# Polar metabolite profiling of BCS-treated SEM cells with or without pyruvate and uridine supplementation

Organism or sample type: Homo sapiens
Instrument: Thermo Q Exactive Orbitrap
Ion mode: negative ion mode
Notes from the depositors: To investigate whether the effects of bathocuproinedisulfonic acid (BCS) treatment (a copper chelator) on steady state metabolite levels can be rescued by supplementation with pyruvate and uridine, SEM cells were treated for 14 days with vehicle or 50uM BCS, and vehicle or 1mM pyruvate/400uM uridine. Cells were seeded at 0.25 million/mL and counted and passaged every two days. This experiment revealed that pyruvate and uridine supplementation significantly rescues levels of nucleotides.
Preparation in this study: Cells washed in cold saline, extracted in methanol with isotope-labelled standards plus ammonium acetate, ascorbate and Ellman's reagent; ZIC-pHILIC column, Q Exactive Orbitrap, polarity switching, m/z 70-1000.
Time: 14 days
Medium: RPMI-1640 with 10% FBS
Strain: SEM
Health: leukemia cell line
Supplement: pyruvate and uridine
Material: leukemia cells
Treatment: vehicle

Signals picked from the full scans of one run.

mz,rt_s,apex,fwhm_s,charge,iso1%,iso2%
575.995,121,3.1e5,6,-,-,-
270.171,121,1.4e5,7,-,-,-
577.992,121,1.4e5,3,-,-,-
579.937,121,7.2e4,4,-,-,-
279.233,121,6.7e4,19,-,-,-
226.181,121,5.8e5,9,-,-,-
253.144,121,2.8e5,7,-,-,-
213.150,121,2.2e5,12,-,-,-
73.029,121,1.6e5,86,-,-,-
187.134,121,1.4e5,10,-,-,-
255.160,121,1.2e5,6,-,-,-
770.058,121,1.2e5,6,-,-,-
243.196,121,1.1e5,7,-,-,-
776.563,121,7.0e4,12,-,-,-
442.920,121,6.7e4,6,-,-,-
455.348,121,6.5e4,4,-,-,-
294.135,121,6.1e4,5,-,-,-
464.315,121,5.4e4,6,-,-,-
480.309,122,1.3e5,7,1,26,-
485.084,122,1.3e5,9,-,-,-
288.994,122,5.3e4,6,-,-,-
302.061,123,9.1e5,13,1,15,5
354.962,123,7.7e5,9,1,13,36
332.984,123,3.5e5,9,-,-,-
376.973,123,3.5e5,8,1,16,-
138.002,123,2.6e5,10,-,-,-
155.108,123,1.6e5,19,-,-,-
748.534,123,1.2e5,12,-,-,-
482.756,123,1.1e5,14,-,-,-
477.080,123,9.8e4,9,-,-,-
585.362,123,7.9e4,10,-,-,-
99.045,123,7.6e4,22,-,-,-
197.118,123,6.3e4,15,-,-,-
273.134,123,6.1e4,6,-,-,-
270.207,124,8.8e5,7,1,17,-
262.064,124,3.2e5,7,1,13,39
153.092,124,1.4e5,13,-,-,-
240.160,124,1.1e5,8,-,-,-
125.097,124,9.4e4,18,-,-,-
227.038,124,8.8e4,6,-,-,-
894.591,124,8.1e4,6,-,-,-
287.223,124,7.5e4,10,-,-,-
139.076,124,6.5e4,13,-,-,-
140.018,124,6.2e4,6,-,-,-
354.000,124,5.9e4,9,-,-,-
498.289,125,8.5e5,9,1,30,-
591.944,125,3.1e5,7,1,28,16
584.358,125,2.7e5,10,-,-,-
301.011,125,1.2e5,9,-,-,-
582.342,125,1.0e5,9,1,33,-
247.054,125,6.1e4,9,-,-,-
256.155,125,6.0e4,9,-,-,-
212.012,126,1.1e6,7,1,9,31
201.113,126,4.5e5,10,-,-,-
177.092,126,3.2e5,10,-,-,-
166.040,126,2.7e5,10,-,-,-
221.082,126,2.6e5,7,-,-,-
149.010,126,2.5e5,10,-,-,-
199.134,126,1.9e5,15,-,-,-
482.254,126,1.8e5,15,-,-,-
362.958,126,1.4e5,8,1,16,-
303.948,126,1.2e5,7,-,-,-
215.165,126,1.0e5,10,-,-,-
667.192,126,8.3e4,3,-,-,-
417.074,126,7.9e4,5,-,-,-
239.140,126,6.9e4,22,-,-,-
149.097,126,6.7e4,7,-,-,-
752.560,126,5.9e4,10,-,-,-
227.185,126,5.6e4,16,-,-,-
318.968,127,1.7e5,10,1,16,19
471.069,127,1.6e5,8,1,30,-
556.327,127,1.6e5,9,1,41,-
279.044,127,1.5e5,6,-,-,-
256.192,127,2.8e5,6,1,17,-
227.129,127,1.1e5,13,-,-,-
249.170,127,1.1e5,18,-,-,-
463.064,127,1.0e5,9,-,-,-
118.041,127,9.8e4,47,-,-,-
211.098,127,9.4e4,22,-,-,-
250.144,127,8.9e4,51,-,-,-
446.897,127,8.6e4,10,-,-,-
167.108,127,8.1e4,16,-,-,-
272.186,127,7.9e4,6,-,-,-
282.021,127,7.6e4,4,-,-,-
279.000,127,7.1e4,9,-,-,-
342.229,127,5.6e4,10,-,-,-
344.027,129,4.0e5,7,1,12,5
263.023,129,7.7e4,9,-,-,-
127.113,129,7.0e4,6,-,-,-
185.987,129,6.7e4,7,-,-,-
182.009,129,5.8e4,15,-,-,-
254.022,130,5.4e4,6,-,-,-
272.062,130,3.0e5,6,1,15,-
214.018,130,3.0e5,9,-,-,-
378.023,130,2.2e5,6,-,-,-
214.181,130,2.0e5,9,-,-,-
170.985,130,1.3e5,7,-,-,-
168.984,130,1.3e5,7,-,-,-
465.018,130,1.1e5,6,1,24,-
154.006,130,9.9e4,7,-,-,-
389.126,130,6.7e4,9,-,-,-
329.234,130,5.4e4,9,-,-,-
438.991,131,6.5e4,12,-,-,-
393.981,132,8.2e5,7,1,15,7
197.996,132,5.7e5,9,-,-,-
185.118,132,3.0e5,18,-,-,-
224.039,132,2.8e5,6,-,-,-
141.092,132,1.8e5,18,-,-,-
136.040,132,1.8e5,13,-,-,-
199.993,132,1.7e5,9,-,-,-
307.112,132,1.5e5,7,1,19,-
268.028,132,1.3e5,7,-,-,-
517.988,132,1.2e5,9,1,30,31
213.023,132,1.1e5,7,-,-,-
289.932,132,9.3e4,9,-,-,-
100.985,132,6.9e4,18,-,-,-
254.052,132,6.9e4,7,-,-,-
489.025,132,6.2e4,6,-,-,-
272.050,132,6.1e4,12,-,-,-
183.005,132,5.3e4,7,-,-,-
264.159,133,2.2e5,10,1,15,-
285.218,133,2.2e5,6,1,18,-
225.150,133,1.7e5,8,-,-,-
349.992,133,1.3e5,7,-,-,-
321.001,133,1.3e5,8,-,-,-
182.038,133,5.4e5,9,-,-,-
184.017,133,2.2e5,7,-,-,-
184.035,133,1.8e5,9,-,-,-
243.174,133,1.3e5,6,-,-,-
241.192,133,1.2e5,6,-,-,-
103.040,133,1.1e5,18,-,-,-
233.039,133,9.5e4,7,-,-,-
778.579,133,9.0e4,15,-,-,-
88.004,133,6.1e4,32,-,-,-
244.028,133,6.0e4,4,-,-,-
521.993,133,5.4e4,10,1,20,89
448.307,134,9.2e5,6,1,31,-
258.921,134,5.6e4,13,-,-,-
295.898,134,4.7e5,7,1,9,34
394.965,134,4.6e5,3,-,-,-
413.064,134,4.3e5,7,1,24,8
366.063,134,3.2e5,7,1,26,12
322.073,134,2.7e5,7,1,17,-
257.981,134,1.9e5,4,-,-,-
260.493,134,9.0e4,10,-,-,-
145.123,134,8.7e4,28,-,-,-
201.149,134,6.8e4,12,-,-,-
415.009,134,6.8e4,7,-,-,-
369.073,134,6.7e4,6,-,-,-
309.019,134,6.4e4,9,-,-,-
125.061,134,6.2e4,18,-,-,-
570.041,134,6.1e4,6,-,-,-
126.905,134,5.9e4,22,-,-,-
261.491,134,5.7e4,7,-,-,-
250.054,134,5.6e4,12,-,-,-
229.108,134,5.6e4,6,-,-,-
577.992,134,5.3e4,3,-,-,-
312.055,136,6.0e5,8,1,17,5
265.029,136,5.7e5,7,1,12,8
268.064,136,2.3e5,7,1,18,-
536.043,136,1.8e5,4,1,19,-
111.045,136,1.1e5,12,-,-,-
172.958,136,1.0e5,13,-,-,-
213.113,136,9.4e4,13,-,-,-
341.282,136,9.2e4,6,-,-,-
268.073,136,9.0e4,6,-,-,-
215.092,136,7.9e4,10,-,-,-
261.946,136,7.2e4,9,-,-,-
122.033,136,6.9e4,12,-,-,-
235.031,136,6.2e4,5,-,-,-
681.047,137,1.8e5,5,1,28,12
551.939,137,5.4e4,12,-,-,-
178.984,137,3.6e5,10,-,-,-
561.970,137,3.4e5,7,1,35,17
468.953,137,3.3e5,5,1,16,-
207.012,137,3.0e5,7,-,-,-
514.284,137,2.2e5,6,-,-,-
145.087,137,2.1e5,10,-,-,-
178.999,137,2.0e5,12,-,-,-
149.993,137,2.0e5,6,-,-,-
150.020,137,1.8e5,7,-,-,-
178.928,137,1.5e5,20,-,-,-
185.028,137,1.4e5,7,-,-,-
159.103,137,1.3e5,21,-,-,-
170.028,137,1.2e5,10,-,-,-
355.224,137,1.1e5,6,-,-,-
148.946,137,8.8e4,10,-,-,-
535.023,137,8.8e4,6,-,-,-
197.082,137,8.6e4,30,-,-,-
316.213,137,7.8e4,7,-,-,-
167.071,137,6.5e4,18,-,-,-
285.995,137,6.0e4,6,-,-,-
318.985,139,2.6e5,6,-,-,-
171.103,139,8.7e5,16,1,13,-
449.048,139,2.0e5,6,1,28,-
127.076,139,1.5e5,57,-,-,-
241.084,139,1.3e5,4,-,-,-
178.981,139,1.2e5,17,-,-,-
425.081,139,1.1e5,4,1,31,-
155.071,139,1.1e5,43,-,-,-
547.952,139,1.1e5,6,-,-,-
179.057,139,1.1e5,6,-,-,-
154.087,139,1.0e5,21,-,-,-
285.125,139,9.8e4,4,-,-,-
182.989,139,9.3e4,33,-,-,-
231.124,139,6.0e4,6,-,-,-
263.150,139,5.9e4,4,-,-,-
277.029,140,3.9e5,6,1,20,2
360.239,140,3.8e5,4,1,19,-
279.992,140,3.7e5,6,-,-,-
381.092,140,1.4e5,6,-,-,-
547.077,140,1.2e5,9,1,37,-
529.997,140,1.0e5,6,-,-,-
281.161,140,6.5e4,6,-,-,-
336.996,140,6.2e4,9,-,-,-
417.007,140,5.6e4,7,1,25,-
503.981,140,1.2e6,6,1,18,8
214.145,140,1.1e6,4,-,-,-
236.002,140,1.1e6,6,1,11,5
192.012,140,9.7e5,6,-,-,-
126.996,140,8.5e5,7,-,-,-
157.087,140,5.1e5,14,-,-,-
197.012,140,5.1e5,7,-,-,-
183.103,140,4.6e5,7,-,-,-
175.025,140,4.4e5,80,-,-,-
398.230,140,4.3e5,4,1,19,-
443.038,140,3.4e5,4,1,31,-
237.124,140,3.4e5,31,-,-,-
518.050,140,3.0e5,3,1,35,-
163.076,140,3.0e5,7,-,-,-
206.004,140,2.7e5,6,-,-,-
169.087,140,2.6e5,25,-,-,-
256.155,140,2.4e5,4,-,-,-
258.171,140,2.3e5,6,-,-,-
421.017,140,2.2e5,4,-,-,-
464.302,140,1.7e5,3,1,30,-
199.098,140,1.7e5,30,-,-,-
219.023,140,1.7e5,6,-,-,-
187.098,140,1.6e5,33,-,-,-
545.973,140,1.5e5,4,1,18,-
122.025,140,1.5e5,24,-,-,-
270.044,140,1.4e5,3,-,-,-
312.996,140,1.4e5,12,1,7,-
173.082,140,1.3e5,27,-,-,-
423.965,140,1.3e5,4,-,-,-
145.051,140,1.3e5,75,-,-,-
302.990,140,1.3e5,4,-,-,-
560.993,140,1.2e5,4,-,-,-
320.089,140,1.2e5,4,-,-,-
213.077,140,1.0e5,18,-,-,-
466.986,140,9.6e4,3,-,-,-
176.035,140,9.6e4,6,-,-,-
274.000,140,9.2e4,7,-,-,-
399.048,140,9.0e4,3,-,-,-
156.983,140,8.6e4,6,-,-,-
352.048,140,7.9e4,3,-,-,-
308.234,140,7.8e4,4,-,-,-
362.995,140,7.7e4,3,-,-,-
527.033,140,7.5e4,6,-,-,-
241.108,140,7.3e4,6,-,-,-
301.165,140,7.0e4,4,-,-,-
595.045,140,6.8e4,4,-,-,-
271.191,140,6.6e4,4,-,-,-
263.013,140,6.3e4,4,-,-,-
227.093,140,6.3e4,21,-,-,-
315.181,140,6.1e4,4,-,-,-
153.992,140,6.1e4,15,-,-,-
581.924,140,5.7e4,4,-,-,-
152.035,140,5.6e4,14,-,-,-
266.103,140,5.5e4,3,-,-,-
244.155,140,5.3e4,6,-,-,-
461.041,142,9.5e5,6,1,21,3
385.035,142,2.7e5,6,1,11,-
475.110,142,2.3e5,3,1,26,-
515.981,142,1.7e5,3,1,17,-
497.092,142,1.6e5,3,-,-,-
526.165,142,1.3e5,4,-,-,-
232.024,142,9.4e4,5,-,-,-
623.096,142,8.8e4,3,-,-,-
253.046,142,6.3e4,3,-,-,-
561.149,142,5.5e4,3,-,-,-
149.036,142,1.1e6,6,-,-,-
173.118,142,4.5e5,7,-,-,-
490.881,142,4.2e5,4,1,14,17
151.051,142,3.9e5,6,-,-,-
185.082,142,2.2e5,42,-,-,-
168.012,142,1.7e5,68,-,-,-
131.071,142,1.6e5,20,-,-,-
259.033,142,1.6e5,4,-,-,-
549.950,142,1.5e5,5,1,27,-
435.033,142,1.4e5,6,-,-,-
212.002,142,9.8e4,29,-,-,-
339.157,142,9.0e4,6,-,-,-
254.698,142,8.3e4,4,-,-,-
229.023,142,7.6e4,5,-,-,-
609.027,142,7.3e4,9,1,20,-
261.134,142,6.6e4,3,-,-,-
347.018,142,6.1e4,9,-,-,-
429.022,143,1.5e5,4,1,19,-
419.003,143,6.5e4,11,1,14,-
483.023,143,1.8e5,18,-,-,-
243.160,143,1.1e5,6,-,-,-
348.978,143,7.4e4,6,-,-,-
751.552,143,6.2e4,14,-,-,-
646.987,145,2.3e5,3,1,38,-
199.007,145,1.4e5,15,-,-,-
396.947,145,9.1e4,6,-,-,-
100.985,145,7.7e4,36,-,-,-
114.936,145,6.2e4,6,-,-,-
167.038,145,5.8e4,11,-,-,-
113.036,145,5.4e4,8,-,-,-
93.034,146,3.4e5,27,-,-,-
213.964,146,6.6e4,8,-,-,-
172.958,148,7.0e4,11,-,-,-
411.037,148,6.1e4,12,-,-,-
172.991,150,1.4e5,12,-,-,-
139.023,150,1.2e5,21,-,-,-
123.009,150,6.0e4,14,-,-,-
178.984,151,4.0e5,11,-,-,-
148.988,151,2.2e5,12,-,-,-
137.024,151,1.3e5,38,-,-,-
99.045,151,7.5e4,20,-,-,-
75.009,153,1.1e6,82,-,-,-
151.040,153,3.9e5,42,-,-,-
179.055,153,1.6e5,12,-,-,-
149.042,153,9.8e4,15,-,-,-
136.016,153,8.5e4,20,-,-,-
86.025,153,5.8e4,12,-,-,-
299.044,154,1.1e5,9,-,-,-
307.212,154,6.9e4,11,-,-,-
198.954,154,6.2e4,11,-,-,-
143.108,156,9.3e5,15,-,-,-
381.981,156,2.6e5,15,1,22,13
178.930,156,1.8e5,8,-,-,-
93.019,156,1.4e5,20,-,-,-
148.945,156,1.0e5,17,-,-,-
182.964,156,8.5e4,57,-,-,-
125.061,156,8.1e4,30,-,-,-
113.061,156,8.0e4,60,-,-,-
213.150,156,6.3e4,15,-,-,-
605.971,156,5.4e4,14,-,-,-
178.984,157,4.8e5,18,-,-,-
148.988,157,2.8e5,18,-,-,-
143.071,157,2.6e5,75,-,-,-
222.971,157,1.4e5,15,-,-,-
187.061,157,1.2e5,30,-,-,-
210.023,157,9.6e4,14,-,-,-
172.142,157,7.1e4,8,-,-,-
123.045,157,6.8e4,6,-,-,-
224.028,157,6.7e4,12,-,-,-
122.033,157,6.3e4,15,-,-,-
179.055,159,2.5e5,17,-,-,-
222.993,159,9.7e4,12,-,-,-
129.030,159,9.2e4,50,-,-,-
219.969,159,8.5e4,20,-,-,-
123.009,159,7.3e4,27,-,-,-
127.040,159,6.2e4,24,-,-,-
165.019,160,3.1e5,103,-,-,-
149.042,160,1.4e5,17,-,-,-
178.979,160,1.2e5,11,-,-,-
85.029,160,1.1e5,54,-,-,-
151.000,160,1.1e5,14,-,-,-
96.970,160,7.6e4,15,-,-,-
133.017,160,7.6e4,9,-,-,-
398.970,160,6.4e4,16,-,-,-
115.004,160,6.0e4,15,-,-,-
143.035,160,5.9e4,20,-,-,-
92.025,162,8.6e4,29,-,-,-
159.066,162,8.2e4,50,-,-,-
139.007,162,8.1e4,12,-,-,-
120.994,162,7.6e4,14,-,-,-
211.134,162,6.6e4,12,-,-,-
271.228,162,6.3e4,6,-,-,-
127.004,162,5.3e4,6,-,-,-
446.907,163,6.7e4,53,-,-,-
446.920,163,6.4e4,38,-,-,-
163.113,163,1.1e5,53,-,-,-
228.205,163,8.0e4,6,-,-,-
211.098,163,8.0e4,17,-,-,-
103.040,163,7.7e4,8,-,-,-
223.134,163,6.4e4,8,-,-,-
221.945,163,6.3e4,9,-,-,-
221.155,163,5.6e4,6,-,-,-
486.923,163,5.4e4,5,-,-,-
182.009,163,5.3e4,11,-,-,-
166.054,165,4.7e5,111,-,-,-
484.927,165,1.7e5,31,-,-,-
470.949,165,1.3e5,40,-,-,-
262.974,165,9.5e4,15,-,-,-
218.985,165,7.7e4,20,-,-,-
792.546,165,5.4e4,6,-,-,-
88.004,165,5.3e4,8,-,-,-
148.988,166,2.5e5,18,-,-,-
371.066,166,1.9e5,103,-,-,-
83.014,166,1.9e5,14,-,-,-
93.001,166,1.1e5,47,-,-,-
170.991,166,1.0e5,17,-,-,-
284.956,166,7.2e4,17,-,-,-
518.930,166,6.6e4,5,-,-,-
251.165,166,6.3e4,11,-,-,-
